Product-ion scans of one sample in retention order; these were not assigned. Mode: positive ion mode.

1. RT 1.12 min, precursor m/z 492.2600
164.1070   24%; 194.1176   21%; 212.1282   19%; 217.1182   21%; 229.1547   24%; 230.1387   70%; 253.1182   12%; 261.1595   29%; 309.1802   17%; 364.1870   13%; 408.2130   100%; 438.2233   28%; 456.2341   65%; 474.2446   15%

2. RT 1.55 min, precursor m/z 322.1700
86.0965   2%; 112.0369   2%; 138.0526   23%; 225.1211   58%; 322.1735   100%

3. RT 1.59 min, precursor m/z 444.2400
83.0604   3%; 84.0444   3%; 86.0965   9%; 101.0711   4%; 126.0550   8%; 153.0659   4%; 170.0924   18%; 171.0765   9%; 188.1031   4%; 198.0874   19%; 203.1029   4%; 216.0982   7%; 229.1548   100%; 426.2350   10%

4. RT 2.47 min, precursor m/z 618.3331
86.0965   37%; 183.1132   4%; 200.1394   21%; 217.1339   10%; 229.1548   100%; 242.1500   18%; 245.1283   6%; 270.1441   11%; 309.1448   5%; 326.1707   8%; 336.1552   4%; 354.1682   4%; 377.1832   12%; 390.1860   6%

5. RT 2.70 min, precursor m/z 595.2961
85.0398   4%; 86.0965   7%; 120.0807   3%; 174.0760   6%; 221.1284   17%; 249.1234   6%; 251.1389   18%; 263.1388   100%; 269.1493   16%; 279.1329   10%; 287.1606   4%; 297.1446   4%; 511.2571   4%

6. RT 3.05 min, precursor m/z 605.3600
86.0966   3%; 236.1368   3%; 263.1474   2%; 264.1317   1%; 282.1427   6%; 349.2211   7%; 364.2216   2%; 377.2170   2%; 395.2270   12%; 491.2956   1%; 492.2794   35%; 605.3643   100%

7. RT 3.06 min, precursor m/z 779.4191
86.0965   27%; 263.1389   100%; 292.1656   14%; 305.1496   10%; 320.1607   18%; 322.1751   20%; 332.1609   12%; 340.1870   18%; 350.1713   31%; 368.1819   19%; 376.2253   8%; 433.2444   10%; 463.2551   20%; 499.2749   8%

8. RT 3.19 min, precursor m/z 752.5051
86.0965   48%; 157.0972   18%; 183.1494   69%; 185.0925   22%; 199.1807   17%; 211.1443   66%; 227.1760   15%; 229.1548   100%; 280.1657   39%; 298.1756   95%; 316.1866   35%; 324.2276   13%; 524.3449   26%; 526.3241   66%

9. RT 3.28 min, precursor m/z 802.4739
86.0965   10%; 98.0599   5%; 126.0551   8%; 136.0757   22%; 173.1287   12%; 201.1234   8%; 233.1285   25%; 261.1232   15%; 295.1640   10%; 296.1967   3%; 358.1767   5%; 376.1849   5%; 392.2188   13%; 489.2705   100%

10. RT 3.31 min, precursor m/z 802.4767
86.0966   15%; 98.0598   8%; 126.0547   8%; 136.0757   24%; 173.1291   12%; 201.1232   10%; 233.1288   23%; 261.1230   15%; 279.1334   8%; 295.1646   11%; 358.1760   4%; 376.1859   6%; 392.2163   12%; 489.2707   100%

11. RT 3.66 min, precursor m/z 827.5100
86.0965   72%; 183.1492   26%; 197.1288   9%; 211.1433   18%; 226.1195   7%; 242.1499   34%; 263.1388   100%; 310.2101   6%; 311.2066   9%; 339.2054   9%; 452.2891   9%; 473.2765   18%; 565.3737   7%; 586.3676   6%

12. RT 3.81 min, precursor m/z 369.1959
83.0491   2%; 147.0443   4%; 207.0659   4%; 229.0743   28%; 241.1116   3%; 247.0849   14%; 251.0953   4%; 259.1215   3%; 269.1056   33%; 287.1154   5%; 333.1736   21%; 337.1366   2%; 351.1841   28%; 369.1943   100%

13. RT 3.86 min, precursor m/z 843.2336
86.0967   8%; 110.0649   6%; 177.0549   9%; 231.8004   6%; 331.0833   6%; 333.6717   7%; 343.0775   25%; 522.4116   6%; 597.1589   62%; 749.0493   7%; 843.2317   100%

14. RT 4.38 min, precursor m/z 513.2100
92.0182   5%; 216.9228   6%; 345.7246   6%; 356.0842   6%; 396.2174   7%; 438.1633   11%; 488.8144   7%; 513.2125   100%

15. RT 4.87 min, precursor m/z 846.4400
107.0856   3%; 119.0856   100%; 135.0806   25%; 281.1375   3%; 415.2105   23%

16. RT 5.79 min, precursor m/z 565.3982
154.0842   3%; 188.0682   13%; 282.2795   2%; 286.2518   1%; 310.3112   2%; 418.3283   6%; 452.3132   20%; 452.3754   1%; 565.3984   100%

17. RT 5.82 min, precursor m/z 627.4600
205.1221   8%; 216.1378   15%; 218.1538   4%; 234.1474   7%; 244.1330   14%; 248.1276   34%; 262.1424   18%; 266.1385   100%; 280.1545   11%; 284.1485   12%; 290.1380   15%; 308.1489   92%; 326.1602   8%; 364.2117   15%

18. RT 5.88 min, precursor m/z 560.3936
135.0803   5%; 153.0912   12%; 181.0860   7%; 190.1227   7%; 199.0965   27%; 208.1333   5%; 236.1283   5%; 254.1386   14%; 305.1714   7%; 311.2219   4%; 388.2465   14%; 448.2661   7%; 500.3716   18%; 560.3925   100%

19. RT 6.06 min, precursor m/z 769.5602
195.0030   28%; 242.1546   25%; 243.1382   18%; 260.1637   18%; 270.1486   24%; 281.3454   5%; 288.1595   56%; 290.1748   5%; 306.1703   23%; 316.1540   26%; 334.1646   94%; 352.1758   100%; 394.1844   5%; 408.2378   29%

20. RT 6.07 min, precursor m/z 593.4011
213.0763   13%; 481.2762   5%; 533.3814   13%; 593.3953   100%

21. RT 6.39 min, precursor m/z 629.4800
149.0597   4%; 179.0339   7%; 180.0369   4%; 209.1151   6%; 221.0448   33%; 222.0476   8%; 239.0540   7%; 240.0583   4%; 295.1158   4%; 296.1210   4%; 326.7765   4%; 349.2350   75%; 434.9193   4%; 629.4753   100%

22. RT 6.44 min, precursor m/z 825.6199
228.9602   3%; 242.1545   13%; 260.1646   22%; 270.1470   6%; 288.1588   21%; 306.1696   33%; 316.1550   7%; 334.1282   6%; 334.1650   100%; 352.1751   71%; 354.7481   4%; 404.2861   4%; 464.2994   6%; 629.3909   3%

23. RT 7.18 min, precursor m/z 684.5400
149.0599   48%; 177.0237   6%; 177.0542   7%; 179.0341   19%; 195.0664   8%; 221.0447   93%; 239.0551   100%; 257.0649   11%; 261.9059   5%; 284.8947   5%; 295.1166   11%; 313.1277   24%; 444.1610   5%

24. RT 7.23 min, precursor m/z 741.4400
82.1084   6%; 124.9375   29%; 142.9479   9%; 221.0440   7%; 259.2486   7%; 337.4179   6%; 399.9909   7%; 434.2997   6%; 461.2041   100%; 725.3553   6%; 741.4455   88%

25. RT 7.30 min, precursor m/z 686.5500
105.0696   11%; 151.0754   27%; 167.0705   5%; 169.0494   44%; 169.0857   4%; 179.0701   5%; 195.0650   34%; 197.0810   30%; 223.0597   24%; 241.0707   100%; 259.0800   15%; 297.1321   16%; 315.1433   4%; 387.3442   4%

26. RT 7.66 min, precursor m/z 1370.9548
327.0783   4%; 383.1407   15%; 439.2035   42%; 495.2658   100%; 496.2690   3%; 551.3283   56%; 607.3918   49%; 663.4548   75%; 708.5128   5%

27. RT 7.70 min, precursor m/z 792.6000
130.0975   13%; 130.1591   100%; 198.9744   13%; 792.6009   5%

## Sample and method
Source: Zea mays
Instrument: Q-Exactive
Preparation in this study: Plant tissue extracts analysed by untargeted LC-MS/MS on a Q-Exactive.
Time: time point T4
Treatment: uninoculated control
Material: seed
Title: Corn Time Laps II
Repository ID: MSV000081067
